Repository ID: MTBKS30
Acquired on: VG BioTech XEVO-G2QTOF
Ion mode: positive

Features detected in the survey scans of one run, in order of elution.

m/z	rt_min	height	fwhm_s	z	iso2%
100.076	12.68	1.6e2	6	-	-
149.024	12.68	1.5e2	6	-	-
202.181	12.69	3.2e2	8	-	-
70.065	12.69	1.6e2	6	-	-
103.130	12.69	1.3e2	5	-	-
158.120	12.69	1.3e2	6	-	-
200.164	12.69	1.2e2	6	-	-
365.166	12.70	2.1e2	9	-	-
102.073	12.71	1.0e2	4	-	-
381.159	12.71	1.5e2	3	-	-
207.160	12.71	1.2e2	4	-	-
170.101	12.71	1.1e2	7	-	-
139.915	12.72	1.3e2	4	-	-
143.126	12.74	2.2e2	11	-	-
102.091	12.74	1.8e2	8	-	-
365.174	12.75	2.3e2	3	-	-
122.923	12.75	1.8e2	3	-	-
233.080	12.76	1.8e2	2	-	-
158.118	12.76	1.6e2	2	-	-
525.226	12.76	1.3e2	3	-	-
353.194	12.76	1.3e2	5	-	-
200.127	12.77	2.0e2	2	-	-
116.070	12.78	2.6e2	4	-	-
111.045	12.78	1.4e2	5	-	-
136.061	12.78	1.4e2	8	-	-
109.522	12.82	3.2e2	6	-	-
91.006	12.82	2.4e2	3	-	-
100.509	12.82	2.0e2	4	-	-
176.087	12.82	2.0e2	5	-	-
89.008	12.82	1.3e2	5	-	-
188.978	12.83	3.6e2	6	-	-
114.015	12.83	2.6e2	5	-	-
99.511	12.83	2.6e2	5	-	-
125.982	12.83	1.3e2	4	-	-
115.959	12.84	2.3e2	3	-	-
92.503	12.84	1.6e2	4	-	-
153.992	12.84	1.3e2	2	-	-
166.991	12.84	1.1e2	2	-	-
258.912	12.85	1.7e2	5	-	-
108.023	12.85	1.4e2	3	-	-
125.964	12.86	2.8e2	2	-	-
137.963	12.86	2.7e2	7	-	-
151.979	12.86	2.6e2	4	-	-
108.959	12.86	1.4e2	4	-	-
145.955	12.86	1.2e2	7	-	-
98.513	12.86	1.1e2	3	-	-
113.961	12.87	2.0e2	5	-	-
221.994	12.87	1.3e2	3	-	-
154.959	12.87	1.3e2	5	-	-
183.965	12.87	1.3e2	3	-	-
140.951	12.87	2.6e2	4	-	-
158.002	12.87	2.5e2	5	-	-
149.932	12.87	1.9e2	2	-	-
109.020	12.87	1.8e2	2	-	-
137.989	12.87	1.3e2	2	-	-
242.984	12.87	1.2e2	4	-	-
98.983	12.87	1.2e2	3	-	-
141.961	12.88	2.9e2	3	-	-
130.009	12.88	1.7e2	3	-	-
143.037	12.88	1.5e2	1	-	-
176.952	12.89	3.0e2	2	-	-
167.010	12.89	1.4e2	2	-	-
199.989	12.89	1.2e2	4	-	-
178.949	12.89	1.2e2	2	-	-
242.888	12.89	1.2e2	2	-	-
171.994	12.90	1.7e2	4	-	-
188.958	12.90	1.6e2	10	-	-
137.967	12.90	1.3e2	2	-	-
160.983	12.90	2.2e2	5	-	-
178.996	12.90	1.3e2	2	-	-
166.987	12.90	1.2e2	4	-	-
272.885	12.90	1.1e2	1	-	-
112.521	12.91	1.4e2	1	-	-
146.980	12.91	1.3e2	4	-	-
253.905	12.91	2.0e2	4	-	-
199.977	12.91	2.0e2	3	-	-
111.985	12.91	1.1e2	2	-	-
266.937	12.91	1.0e2	1	-	-
354.840	12.91	3.1e2	2	-	-
249.911	12.91	3.0e2	2	-	-
147.929	12.91	1.8e2	2	-	-
256.893	12.91	1.1e2	2	-	-
190.958	12.92	2.2e2	2	-	-
243.883	12.92	1.7e2	2	-	-
354.850	12.92	1.7e2	2	-	-
353.836	12.92	1.6e2	5	-	-
188.955	12.92	2.1e2	2	-	-
161.980	12.92	1.9e2	2	-	-
159.983	12.92	1.7e2	3	-	-
239.889	12.92	1.4e2	5	-	-
341.899	12.92	1.0e2	2	-	-
253.909	12.93	2.8e2	3	-	-
125.965	12.93	2.0e2	3	-	-
280.917	12.93	1.5e2	5	-	-
341.811	12.93	1.5e2	4	-	-
147.933	12.93	2.7e2	3	-	-
178.987	12.93	2.6e2	3	-	-
99.513	12.93	1.1e2	7	-	-
144.978	12.96	2.3e2	8	-	-
213.889	12.96	1.9e2	4	-	-
